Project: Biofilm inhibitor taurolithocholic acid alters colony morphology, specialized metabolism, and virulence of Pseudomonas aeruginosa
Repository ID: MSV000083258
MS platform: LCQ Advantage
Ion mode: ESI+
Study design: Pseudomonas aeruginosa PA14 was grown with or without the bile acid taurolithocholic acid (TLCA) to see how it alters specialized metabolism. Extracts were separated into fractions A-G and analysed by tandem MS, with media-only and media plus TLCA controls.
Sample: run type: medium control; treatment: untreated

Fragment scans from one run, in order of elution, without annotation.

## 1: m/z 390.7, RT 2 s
|| peak_mz || abundance ||
|| 112.5 || 403 ||
|| 148.9 || 10000 ||
|| 166.7 || 4216 ||
|| 260.4 || 1826 ||
|| 278.6 || 7246 ||

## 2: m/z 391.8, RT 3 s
|| peak_mz || abundance ||
|| 112.5 || 571 ||
|| 148.9 || 9336 ||
|| 166.7 || 4214 ||
|| 259.6 || 416 ||
|| 260.4 || 2844 ||
|| 277.8 || 418 ||
|| 278.7 || 10000 ||

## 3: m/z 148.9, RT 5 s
|| peak_mz || abundance ||
|| 72.7 || 886 ||
|| 106.9 || 1270 ||
|| 121.0 || 1516 ||
|| 130.5 || 775 ||
|| 148.8 || 10000 ||

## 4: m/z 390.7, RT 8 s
|| peak_mz || abundance ||
|| 148.9 || 10000 ||
|| 166.6 || 5806 ||
|| 259.7 || 660 ||
|| 260.4 || 1406 ||
|| 278.6 || 6738 ||

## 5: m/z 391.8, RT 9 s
|| peak_mz || abundance ||
|| 148.9 || 9829 ||
|| 165.9 || 424 ||
|| 166.7 || 4375 ||
|| 259.5 || 511 ||
|| 260.4 || 3015 ||
|| 278.7 || 10000 ||
|| 279.7 || 415 ||

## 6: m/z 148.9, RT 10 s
|| peak_mz || abundance ||
|| 106.8 || 389 ||
|| 121.1 || 459 ||
|| 130.3 || 1113 ||
|| 131.0 || 602 ||
|| 149.0 || 10000 ||

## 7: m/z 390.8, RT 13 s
|| peak_mz || abundance ||
|| 112.5 || 418 ||
|| 148.9 || 10000 ||
|| 166.7 || 3806 ||
|| 260.4 || 1312 ||
|| 278.7 || 6494 ||

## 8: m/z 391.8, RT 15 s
|| peak_mz || abundance ||
|| 148.9 || 10000 ||
|| 166.6 || 4150 ||
|| 259.6 || 592 ||
|| 260.4 || 3003 ||
|| 278.7 || 8247 ||

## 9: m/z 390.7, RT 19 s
|| peak_mz || abundance ||
|| 148.9 || 10000 ||
|| 166.7 || 5127 ||
|| 259.9 || 612 ||
|| 260.5 || 1493 ||
|| 278.6 || 8262 ||

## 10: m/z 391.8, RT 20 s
|| peak_mz || abundance ||
|| 148.9 || 10000 ||
|| 166.7 || 4563 ||
|| 259.6 || 429 ||
|| 260.4 || 2751 ||
|| 277.3 || 555 ||
|| 278.6 || 9766 ||

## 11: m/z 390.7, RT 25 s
|| peak_mz || abundance ||
|| 148.9 || 10000 ||
|| 166.7 || 4807 ||
|| 260.5 || 2052 ||
|| 278.6 || 7095 ||

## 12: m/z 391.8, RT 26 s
|| peak_mz || abundance ||
|| 148.9 || 8750 ||
|| 166.7 || 4368 ||
|| 259.4 || 500 ||
|| 260.4 || 3672 ||
|| 278.6 || 10000 ||

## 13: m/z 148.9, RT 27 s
|| peak_mz || abundance ||
|| 42.6 || 518 ||
|| 72.7 || 1033 ||
|| 102.6 || 563 ||
|| 112.5 || 345 ||
|| 130.6 || 2952 ||
|| 148.7 || 10000 ||

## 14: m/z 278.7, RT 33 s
|| peak_mz || abundance ||
|| 122.7 || 795 ||
|| 148.8 || 10000 ||
|| 166.5 || 8984 ||
|| 203.2 || 1031 ||
|| 204.6 || 5400 ||

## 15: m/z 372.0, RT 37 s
|| peak_mz || abundance ||
|| 110.6 || 469 ||
|| 129.3 || 558 ||
|| 146.8 || 2235 ||
|| 240.8 || 1501 ||
|| 285.7 || 613 ||
|| 354.6 || 3374 ||
|| 355.7 || 10000 ||

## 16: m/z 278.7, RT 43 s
|| peak_mz || abundance ||
|| 148.8 || 7251 ||
|| 166.6 || 8052 ||
|| 204.6 || 10000 ||
|| 235.8 || 2561 ||
|| 242.9 || 632 ||
|| 260.1 || 1802 ||
|| 260.8 || 2139 ||

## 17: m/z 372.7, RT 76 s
|| peak_mz || abundance ||
|| 146.9 || 738 ||
|| 258.4 || 1207 ||
|| 286.7 || 430 ||
|| 355.8 || 10000 ||
|| 356.8 || 5859 ||

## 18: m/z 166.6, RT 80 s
|| peak_mz || abundance ||
|| 94.9 || 3838 ||
|| 105.0 || 2378 ||
|| 110.8 || 1187 ||
|| 138.6 || 1696 ||
|| 148.7 || 10000 ||
|| 166.8 || 536 ||

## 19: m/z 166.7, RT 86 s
|| peak_mz || abundance ||
|| 104.7 || 10000 ||
|| 108.5 || 4009 ||
|| 148.5 || 3484 ||
|| 149.2 || 1029 ||
|| 166.8 || 1669 ||

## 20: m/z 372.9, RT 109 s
|| peak_mz || abundance ||
|| 146.7 || 1136 ||
|| 147.9 || 1028 ||
|| 286.7 || 1186 ||
|| 341.0 || 619 ||
|| 354.9 || 451 ||
|| 355.8 || 3572 ||
|| 356.8 || 10000 ||

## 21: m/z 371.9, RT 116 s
|| peak_mz || abundance ||
|| 128.5 || 2021 ||
|| 146.6 || 1925 ||
|| 147.8 || 422 ||
|| 240.8 || 732 ||
|| 259.2 || 544 ||
|| 266.8 || 1185 ||
|| 354.7 || 8208 ||
|| 355.7 || 10000 ||
|| 356.3 || 605 ||
|| 371.8 || 627 ||

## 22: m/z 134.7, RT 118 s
|| peak_mz || abundance ||
|| 56.1 || 1467 ||
|| 88.5 || 1608 ||
|| 106.9 || 10000 ||
|| 116.7 || 4614 ||

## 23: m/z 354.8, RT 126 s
|| peak_mz || abundance ||
|| 266.9 || 3425 ||
|| 268.9 || 1963 ||
|| 284.6 || 10000 ||
|| 298.7 || 1298 ||
|| 354.8 || 3936 ||

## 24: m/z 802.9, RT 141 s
|| peak_mz || abundance ||
|| 412.7 || 2810 ||
|| 413.4 || 815 ||
|| 428.2 || 1116 ||
|| 606.7 || 1088 ||
|| 665.6 || 2128 ||
|| 690.7 || 3840 ||
|| 694.7 || 4072 ||
|| 716.0 || 569 ||
|| 731.8 || 2561 ||
|| 737.6 || 995 ||
|| 751.7 || 2932 ||
|| 771.8 || 3533 ||
|| 802.8 || 10000 ||

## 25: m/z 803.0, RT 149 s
|| peak_mz || abundance ||
|| 412.9 || 10000 ||
|| 420.6 || 7360 ||
|| 673.1 || 2281 ||

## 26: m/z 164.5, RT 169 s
|| peak_mz || abundance ||
|| 104.7 || 1598 ||
|| 106.7 || 598 ||
|| 117.5 || 764 ||
|| 118.8 || 2891 ||
|| 119.8 || 1123 ||
|| 120.6 || 2603 ||
|| 126.5 || 506 ||
|| 130.7 || 1047 ||
|| 131.8 || 4484 ||
|| 132.7 || 6645 ||
|| 133.6 || 4859 ||
|| 136.7 || 1141 ||
|| 138.5 || 626 ||
|| 146.9 || 998 ||
|| 149.5 || 10000 ||
|| 150.5 || 5545 ||
|| 152.3 || 568 ||
|| 164.6 || 990 ||

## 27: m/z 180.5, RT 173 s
|| peak_mz || abundance ||
|| 99.8 || 1361 ||
|| 104.7 || 2822 ||
|| 117.5 || 978 ||
|| 122.7 || 2568 ||
|| 147.7 || 1193 ||
|| 148.6 || 4929 ||
|| 149.4 || 2151 ||
|| 150.6 || 682 ||
|| 153.0 || 647 ||
|| 154.1 || 743 ||
|| 160.7 || 583 ||
|| 162.7 || 10000 ||
|| 163.9 || 1202 ||
|| 165.5 || 2156 ||
|| 166.3 || 3772 ||
|| 166.9 || 487 ||

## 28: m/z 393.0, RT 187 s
|| peak_mz || abundance ||
|| 112.5 || 510 ||
|| 113.4 || 622 ||
|| 148.9 || 10000 ||
|| 149.9 || 4280 ||
|| 150.9 || 556 ||
|| 166.8 || 2534 ||
|| 167.7 || 2776 ||
|| 259.2 || 816 ||
|| 260.2 || 4094 ||
|| 261.4 || 1586 ||
|| 278.7 || 3516 ||
|| 279.6 || 6816 ||
|| 280.8 || 952 ||

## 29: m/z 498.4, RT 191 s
|| peak_mz || abundance ||
|| 255.1 || 890 ||
|| 273.6 || 1874 ||
|| 274.6 || 541 ||
|| 291.6 || 1531 ||
|| 328.3 || 3657 ||
|| 369.9 || 579 ||
|| 385.8 || 10000 ||
|| 386.7 || 3066 ||
|| 409.8 || 3083 ||
|| 422.9 || 6035 ||
|| 451.2 || 3047 ||

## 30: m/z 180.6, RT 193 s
|| peak_mz || abundance ||
|| 81.0 || 685 ||
|| 105.1 || 1898 ||
|| 105.9 || 563 ||
|| 110.9 || 894 ||
|| 134.7 || 515 ||
|| 140.4 || 415 ||
|| 144.6 || 531 ||
|| 147.6 || 1180 ||
|| 148.8 || 3035 ||
|| 149.6 || 2000 ||
|| 161.9 || 510 ||
|| 162.9 || 10000 ||
|| 163.8 || 580 ||
|| 178.9 || 1105 ||
